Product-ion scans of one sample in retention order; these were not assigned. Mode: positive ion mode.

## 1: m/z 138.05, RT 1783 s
56.0385 / 9
71.0349 / 4
81.9813 / 13
83.9636 / 5
85.1178 / 9
95.0173 / 18
95.9660 / 63
96.8915 / 100
109.1415 / 4
109.9087 / 83
111.0762 / 21
119.8932 / 17
121.1130 / 38

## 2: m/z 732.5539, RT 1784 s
322.2052 / 13
337.3458 / 14
342.0844 / 12
344.8514 / 18
370.1146 / 13
383.2274 / 40
402.4324 / 25
403.8947 / 16
412.4043 / 14
415.1419 / 37
423.0758 / 28
430.2567 / 15
431.3855 / 24
437.5370 / 15
496.5326 / 18
528.2040 / 16
570.4447 / 16
585.5369 / 13
596.3027 / 24
604.0865 / 38
616.6190 / 17
623.1292 / 23
657.3211 / 17
664.4095 / 36
673.1570 / 16
686.1675 / 37
686.8726 / 14
688.3240 / 100
689.5439 / 35
696.5477 / 20
697.0973 / 22
700.0742 / 21
701.1813 / 21
704.0005 / 28
714.2876 / 46
722.8476 / 36

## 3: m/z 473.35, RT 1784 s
194.9465 / 3
265.3228 / 5
291.2472 / 4
301.2274 / 5
315.0798 / 3
344.1641 / 4
345.4032 / 6
356.2967 / 3
381.2385 / 3
401.3784 / 4
402.1630 / 5
403.2402 / 3
405.1983 / 8
411.3014 / 11
412.1165 / 5
413.3170 / 100
414.1278 / 4
415.2370 / 8
417.2384 / 6
428.2094 / 5
428.9678 / 16
430.2949 / 12
431.2923 / 79
437.3962 / 4
441.2828 / 4
445.0600 / 5
446.0510 / 9
454.3073 / 9
455.2589 / 33
456.1442 / 21
457.1332 / 4
457.9831 / 3
463.8608 / 3

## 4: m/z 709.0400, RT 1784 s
319.0372 / 9
330.8824 / 9
354.2916 / 10
357.3725 / 13
367.3980 / 20
390.1674 / 8
394.1964 / 7
421.2066 / 10
481.2568 / 14
491.2491 / 8
523.1532 / 16
523.8470 / 9
525.2468 / 7
538.9871 / 9
546.7464 / 10
548.3751 / 10
550.3912 / 8
581.3513 / 12
590.0685 / 21
592.1343 / 16
596.0685 / 19
608.5080 / 9
636.8884 / 13
641.4974 / 7
647.1605 / 9
649.3109 / 8
651.2648 / 10
662.4429 / 8
663.4241 / 100
664.2763 / 15
664.8188 / 8
665.5474 / 19
672.3233 / 8
680.1570 / 7
690.2208 / 43
691.1935 / 49

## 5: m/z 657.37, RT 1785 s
272.3364 / 11
279.1697 / 17
291.0842 / 15
315.2640 / 14
337.0621 / 24
361.3293 / 13
363.0290 / 23
375.0880 / 11
378.3400 / 11
387.2371 / 21
395.3046 / 17
413.4227 / 16
432.4616 / 11
440.3249 / 15
453.9969 / 10
463.4976 / 15
498.5607 / 23
525.8828 / 20
529.0970 / 17
541.2421 / 14
556.6566 / 21
558.7331 / 16
560.4873 / 11
562.0673 / 22
564.5144 / 11
577.3303 / 18
584.9890 / 17
588.7007 / 10
590.0557 / 11
594.2859 / 18
595.2393 / 33
600.1435 / 13
601.1750 / 14
611.2593 / 10
614.1685 / 16
639.3553 / 100

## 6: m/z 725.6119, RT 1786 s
218.7582 / 6
220.9998 / 5
223.2126 / 7
332.9892 / 5
377.2540 / 5
403.2690 / 7
431.0410 / 100
445.2050 / 9
447.1976 / 4
448.2689 / 4
449.3561 / 7
472.9796 / 15
473.7410 / 4
507.4657 / 7
520.4044 / 6
523.3840 / 5
538.1160 / 6
550.9606 / 11
552.6351 / 5
558.1068 / 4
570.5154 / 7
579.4803 / 6
588.7891 / 5
589.9812 / 4
605.3002 / 6
649.2059 / 4
657.0108 / 18
657.5753 / 6
665.3066 / 7
669.3865 / 6
679.1661 / 7
681.4244 / 12
682.0797 / 4
689.3776 / 8
693.2115 / 10
707.1205 / 28

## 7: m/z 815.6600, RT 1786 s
313.1970 / 6
342.2411 / 9
377.1634 / 6
381.0950 / 8
402.2879 / 6
425.0296 / 6
433.2216 / 9
465.2904 / 6
469.3847 / 11
479.6512 / 11
495.2753 / 6
504.6641 / 7
515.0778 / 7
544.7246 / 8
560.9057 / 6
587.2399 / 12
603.7385 / 16
604.7994 / 12
639.0928 / 8
644.8155 / 9
655.5864 / 7
668.1528 / 14
687.7877 / 7
695.4219 / 14
717.3438 / 12
729.2529 / 9
731.0309 / 8
752.2838 / 7
755.3090 / 7
757.4348 / 100
769.2440 / 11
773.4197 / 14
774.6947 / 11
783.2621 / 18
785.6353 / 16
799.4513 / 7

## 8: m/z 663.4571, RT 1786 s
463.1540 / 5
551.2987 / 56
607.1562 / 100
616.9114 / 5
620.5186 / 4
627.4355 / 4
635.4086 / 5
645.3414 / 9
646.3009 / 6

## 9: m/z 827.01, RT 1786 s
335.9253 / 27
343.0980 / 100
387.9840 / 30
398.3039 / 34
402.0149 / 30
439.0156 / 33
452.1653 / 38
458.1644 / 25
472.1566 / 26
482.5813 / 29
487.2385 / 41
524.9783 / 29
537.5737 / 30
555.2181 / 36
568.5569 / 27
585.7546 / 29
586.6425 / 32
604.6332 / 41
605.3176 / 67
623.0813 / 39
659.4777 / 29
680.6365 / 30
698.9178 / 27
701.3723 / 40
739.4260 / 47
741.3669 / 29
765.2986 / 32
766.5550 / 25
768.2227 / 50
782.4210 / 32
785.5484 / 37
799.3890 / 29
800.5558 / 26
808.1805 / 31
808.7060 / 54
810.6873 / 73

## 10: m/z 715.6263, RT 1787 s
299.1935 / 40
310.3605 / 46
347.0284 / 28
357.2941 / 26
367.4099 / 40
380.4047 / 28
381.2179 / 41
385.3067 / 30
393.0208 / 39
425.0546 / 39
429.3716 / 35
443.2423 / 46
450.3807 / 73
476.9533 / 24
496.4453 / 80
498.2284 / 25
569.5357 / 36
587.3420 / 26
609.5410 / 53
619.1474 / 70
625.5132 / 32
627.4916 / 33
640.1661 / 24
641.2380 / 33
647.8059 / 56
651.8535 / 29
655.2081 / 61
657.1726 / 35
657.7186 / 34
670.2676 / 53
671.2361 / 58
679.3159 / 26
683.1144 / 46
687.0569 / 28
697.5370 / 100
698.4324 / 47

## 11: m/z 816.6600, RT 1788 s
302.2600 / 13
329.1624 / 14
362.3690 / 14
378.2332 / 16
381.9899 / 20
386.1466 / 14
397.3812 / 23
400.3623 / 21
401.3918 / 12
418.2963 / 18
428.2018 / 14
430.8578 / 17
431.8319 / 26
460.3091 / 17
462.2419 / 11
481.2881 / 39
505.3200 / 14
520.3828 / 29
538.3228 / 11
542.3652 / 19
585.3358 / 33
656.3499 / 15
662.2003 / 14
670.4490 / 19
688.1422 / 20
730.1495 / 12
757.1547 / 35
758.1324 / 100
758.6742 / 95
760.4840 / 17
765.8253 / 15
774.6979 / 12
780.5612 / 13
788.0825 / 15
798.0145 / 15
800.4047 / 12

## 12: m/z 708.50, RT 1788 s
286.0695 / 35
295.2413 / 14
331.3306 / 21
362.2617 / 20
365.3066 / 37
369.0748 / 16
375.0103 / 22
376.2791 / 32
377.1025 / 25
404.2886 / 15
420.3694 / 18
421.0919 / 49
430.3296 / 37
440.2468 / 16
444.2216 / 29
460.2081 / 33
462.2820 / 15
507.4507 / 26
521.1609 / 23
545.1799 / 32
587.7028 / 21
592.0344 / 26
593.2700 / 31
607.2535 / 77
620.2900 / 14
637.6103 / 45
658.3719 / 20
659.6319 / 26
661.7097 / 15
662.4508 / 18
663.4257 / 100
665.3543 / 23
680.3981 / 17
681.3413 / 14
690.4369 / 65
691.2759 / 53

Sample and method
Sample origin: Spheciospongia vesparium
MS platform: 7T LTQ FT Ultra, Thermo Fisher Scientific
Setting: near-shore hard bottom reef
Material: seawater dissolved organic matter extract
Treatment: exhalent seawater
Method: reverse phase LC, positive ESI, FT-ICR
Title: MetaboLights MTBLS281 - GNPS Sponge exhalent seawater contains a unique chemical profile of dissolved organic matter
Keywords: Coral reef sea water
